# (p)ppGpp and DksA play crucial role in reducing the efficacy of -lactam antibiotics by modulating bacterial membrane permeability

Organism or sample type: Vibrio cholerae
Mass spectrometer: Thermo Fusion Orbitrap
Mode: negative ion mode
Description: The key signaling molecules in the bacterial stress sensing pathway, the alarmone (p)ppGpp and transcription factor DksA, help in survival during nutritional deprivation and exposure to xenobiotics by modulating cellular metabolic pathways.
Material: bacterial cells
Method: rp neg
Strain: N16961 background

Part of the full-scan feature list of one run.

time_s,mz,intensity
581,625.048,1.4e4
583,622.995,3.8e4
583,475.000,3.4e4
583,563.032,3.3e4
583,482.989,3.2e4
583,649.011,3.2e4
583,520.986,2.9e4
583,538.996,2.9e4
583,647.051,2.9e4
583,595.039,2.8e4
583,695.033,2.8e4
583,665.005,2.7e4
583,495.008,2.6e4
583,593.023,2.6e4
583,535.020,2.5e4
583,715.039,2.5e4
583,603.008,2.5e4
583,446.988,2.5e4
583,697.048,2.4e4
583,559.021,2.3e4
583,562.996,2.3e4
583,677.042,2.3e4
583,545.042,2.3e4
583,679.057,2.2e4
583,567.027,2.2e4
583,609.018,2.2e4
583,653.005,2.0e4
583,482.261,2.0e4
583,577.048,2.0e4
583,575.032,2.0e4
583,629.060,1.9e4
583,471.025,1.9e4
583,591.027,1.9e4
583,641.024,1.8e4
583,625.029,1.8e4
583,661.011,1.7e4
583,631.003,1.7e4
583,892.455,1.6e4
583,746.452,1.6e4
583,682.997,1.5e4
583,609.037,1.4e4
583,460.986,1.4e4
584,631.020,3.8e4
584,579.008,3.6e4
584,529.011,3.4e4
584,493.010,3.3e4
584,514.995,3.2e4
584,629.024,3.2e4
584,509.004,3.1e4
584,457.010,3.1e4
584,701.023,3.0e4
584,434.987,3.0e4
584,687.008,2.9e4
584,632.999,2.9e4
584,501.016,2.8e4
584,645.036,2.7e4
584,456.992,2.7e4
584,506.989,2.6e4
584,545.005,2.6e4
584,595.002,2.6e4
584,450.982,2.5e4
584,693.037,2.5e4
584,489.016,2.5e4
584,629.005,2.5e4
584,681.017,2.5e4
584,543.026,2.4e4
584,507.026,2.3e4
584,659.051,2.2e4
584,442.995,2.2e4
584,459.007,2.2e4
584,539.033,2.1e4
584,494.988,2.0e4
584,515.031,2.0e4
584,675.045,1.9e4
584,573.017,1.9e4
584,523.019,1.9e4
584,599.033,1.9e4
584,661.067,1.9e4
584,591.008,1.9e4
584,650.990,1.8e4
584,675.026,1.8e4
584,593.043,1.8e4
584,667.002,1.7e4
584,495.027,1.7e4
584,525.035,1.6e4
584,536.981,1.5e4
584,657.036,1.5e4
584,623.033,1.5e4
584,581.042,1.5e4
584,639.045,1.4e4
584,557.042,1.4e4
584,607.038,1.3e4
586,353.216,3.8e4
586,824.468,3.8e4
586,613.029,3.5e4
586,561.017,3.5e4
586,550.996,3.4e4
586,449.003,3.4e4
586,663.026,3.1e4
586,564.992,3.1e4
586,611.014,2.8e4
586,525.017,2.8e4
586,533.022,2.7e4
586,571.002,2.7e4
586,422.988,2.6e4
586,532.986,2.4e4
586,527.014,2.4e4
586,481.012,2.3e4
586,541.010,2.3e4
586,568.987,2.3e4
586,557.005,2.3e4
586,643.021,2.3e4
586,488.980,2.1e4
586,620.999,1.9e4
586,751.488,1.9e4
586,398.987,1.9e4
586,402.981,1.8e4
586,580.987,1.8e4
586,609.054,1.8e4
586,659.015,1.7e4
586,571.039,1.7e4
586,549.036,1.5e4
588,511.001,3.3e4
588,466.994,3.3e4
588,430.995,2.8e4
588,513.018,2.8e4
588,600.993,2.7e4
588,585.018,2.3e4
588,575.015,2.2e4
588,576.992,2.2e4
588,588.993,1.9e4
588,565.028,1.9e4
588,483.025,1.7e4
588,631.040,1.5e4
588,527.031,1.5e4
590,487.000,3.7e4
590,483.273,3.6e4
590,552.992,3.2e4
590,521.005,3.1e4
590,596.998,3.0e4
590,617.024,2.4e4
590,571.019,2.1e4
590,556.986,1.9e4
590,623.014,1.6e4
590,555.026,1.6e4
590,605.024,1.4e4
590,547.038,1.2e4
592,410.988,3.5e4
592,531.007,3.4e4
592,551.013,3.2e4
592,512.998,3.1e4
592,249.153,3.1e4
592,543.007,2.8e4
592,519.007,2.8e4
592,526.995,2.6e4
592,559.002,2.6e4
592,607.020,2.4e4
592,557.024,2.3e4
592,635.015,2.3e4
592,627.008,2.2e4
592,602.989,2.2e4
592,918.471,2.1e4
592,500.980,2.1e4
592,634.995,2.1e4
592,713.024,1.9e4
592,612.993,1.8e4
592,462.982,1.8e4
592,574.995,1.8e4
592,614.989,1.6e4
592,526.977,1.6e4
592,633.017,1.6e4
592,641.005,1.6e4
592,693.017,1.5e4
592,704.998,1.5e4
592,611.070,1.4e4
592,618.984,1.4e4
592,240.991,1.4e4
592,765.036,1.3e4
592,524.980,1.2e4
593,507.007,3.4e4
593,492.991,2.9e4
593,553.011,2.9e4
593,548.999,2.7e4
593,378.981,2.6e4
593,499.002,2.5e4
593,528.992,2.5e4
593,545.024,2.3e4
593,539.014,2.2e4
593,625.012,2.2e4
593,593.005,2.1e4
593,544.986,2.1e4
593,358.975,1.9e4
593,639.027,1.9e4
593,621.036,1.7e4
593,751.020,1.7e4
593,603.025,1.6e4
593,603.045,1.6e4
593,553.029,1.5e4
593,691.021,1.5e4
593,672.992,1.5e4
593,608.999,1.5e4
593,546.982,1.5e4
593,585.035,1.4e4
593,747.045,1.2e4
593,653.042,1.2e4
595,581.005,2.4e4
595,583.019,2.3e4
595,536.998,2.3e4
595,516.993,1.9e4
595,667.021,1.7e4
595,496.985,1.7e4
595,448.985,1.7e4
595,582.983,1.7e4
595,598.996,1.6e4
595,570.983,1.6e4
595,640.986,1.5e4
595,709.012,1.2e4
595,637.029,1.2e4
595,647.032,1.1e4
597,484.985,2.5e4
597,589.010,2.4e4
597,560.998,2.4e4
597,563.015,2.3e4
597,733.029,2.1e4
597,719.014,1.9e4
597,855.463,1.6e4
597,566.989,1.5e4
597,578.989,1.4e4
597,731.014,1.3e4
599,504.991,3.5e4
599,472.984,2.6e4
599,524.998,2.5e4
599,773.471,2.2e4
599,621.016,1.7e4
599,542.989,1.6e4
599,534.982,1.3e4
599,673.011,1.2e4
600,699.008,1.5e4
600,665.023,1.3e4
600,615.026,1.3e4
600,783.027,1.2e4
602,569.004,3.1e4
602,601.010,2.0e4
602,657.017,1.6e4
602,538.977,1.4e4
602,452.978,1.4e4
602,840.454,1.3e4
602,251.093,1.2e4
604,607.001,2.2e4
604,586.994,2.1e4
604,737.004,1.2e4
604,683.013,1.1e4
604,852.490,1.0e4
604,797.042,9.6e3
606,428.978,1.8e4
606,315.254,1.8e4
606,377.273,1.6e4
606,663.009,1.6e4
606,639.007,1.5e4
606,522.982,1.5e4
606,272.997,1.2e4
606,440.978,1.2e4
606,648.993,1.1e4
606,695.014,9.4e3
608,772.467,3.5e4
608,453.226,3.3e4
608,799.486,2.4e4
608,490.219,1.6e4
608,643.002,1.5e4
608,844.467,1.4e4
608,350.988,1.3e4
608,490.976,1.2e4
608,671.014,9.5e3
608,636.991,9.2e3
608,526.976,9.1e3
609,813.490,3.1e4
609,632.430,1.7e4
609,655.020,1.2e4
609,91.013,1.1e4
609,716.998,1.0e4
611,671.466,3.7e4
611,509.289,3.3e4
611,769.011,1.3e4
611,828.488,1.2e4
611,707.014,1.0e4
611,644.438,1.0e4
611,337.009,9.5e3
611,307.138,9.3e3
611,689.004,8.6e3
613,249.153,1.9e4
616,401.123,3.1e4
620,351.291,1.5e4
622,269.212,3.2e4
622,297.090,1.8e4
622,299.259,1.6e4
622,297.213,1.1e4
624,560.222,1.8e4
624,183.012,1.4e4
624,382.131,1.2e4
624,355.112,8.4e3
624,158.082,6.8e3
625,433.128,2.3e4
625,321.153,1.2e4
625,986.653,1.0e4
625,465.018,1.0e4
625,288.992,9.7e3
625,333.018,7.3e3
625,257.003,5.8e3
625,689.024,5.5e3
627,676.493,2.2e4
627,643.434,2.0e4
627,91.014,1.1e4
627,371.244,1.0e4
627,825.471,8.1e3
627,388.986,7.2e3
627,468.992,5.9e3
627,531.026,5.6e3
627,394.995,5.0e3
629,483.273,3.8e4
629,702.472,2.5e4
629,649.553,1.1e4
629,365.004,7.7e3
629,211.000,7.7e3
629,317.003,7.6e3
629,287.012,7.1e3
629,499.020,6.7e3
629,114.990,6.5e3
629,415.021,6.5e3
629,447.008,6.4e3
629,236.996,5.5e3
629,524.997,5.2e3
629,90.028,5.1e3
631,722.507,2.5e4
631,748.511,1.6e4
631,287.033,7.9e3
631,389.005,6.2e3
631,171.066,6.2e3
631,389.210,6.1e3
631,563.032,5.8e3
631,547.021,5.4e3
631,255.006,4.8e3
632,479.241,1.8e4
632,508.221,1.7e4
632,253.217,1.5e4
632,338.989,1.1e4
632,188.998,6.8e3
632,633.036,6.1e3
632,317.023,5.9e3
632,143.035,5.5e3
632,205.009,5.1e3
632,413.005,5.1e3
632,579.008,5.0e3
634,377.162,3.5e4
634,279.007,1.0e4
634,218.989,9.9e3
634,319.039,6.9e3
634,265.011,6.6e3
634,434.989,6.2e3
634,497.024,5.9e3
636,757.483,3.7e4
636,774.537,2.0e4
636,785.515,1.8e4
636,814.494,1.4e4
636,598.517,1.0e4
636,182.989,9.0e3
636,295.228,8.8e3
636,751.488,7.9e3
636,712.493,7.0e3
636,312.991,5.9e3
636,157.087,5.9e3
638,337.029,1.5e4
638,396.146,1.0e4
638,683.032,6.5e3
638,361.010,5.6e3
640,311.111,1.9e4
640,283.264,1.4e4
641,549.245,1.8e4
641,311.228,1.5e4
643,183.012,2.0e4
643,447.144,1.9e4
643,309.718,1.5e4
643,312.630,1.4e4
643,77.917,1.1e4
643,369.127,1.0e4
643,431.558,6.6e3
643,183.007,5.1e3
645,974.654,3.8e4
645,311.102,3.5e4
645,393.278,3.1e4
645,312.635,1.9e4
645,477.343,1.9e4
645,309.713,1.8e4
645,645.327,8.1e3
645,441.127,7.0e3
645,91.013,5.9e3
645,321.210,5.9e3
647,311.239,2.5e4
647,674.477,2.3e4
647,438.263,1.6e4
647,327.164,7.0e3
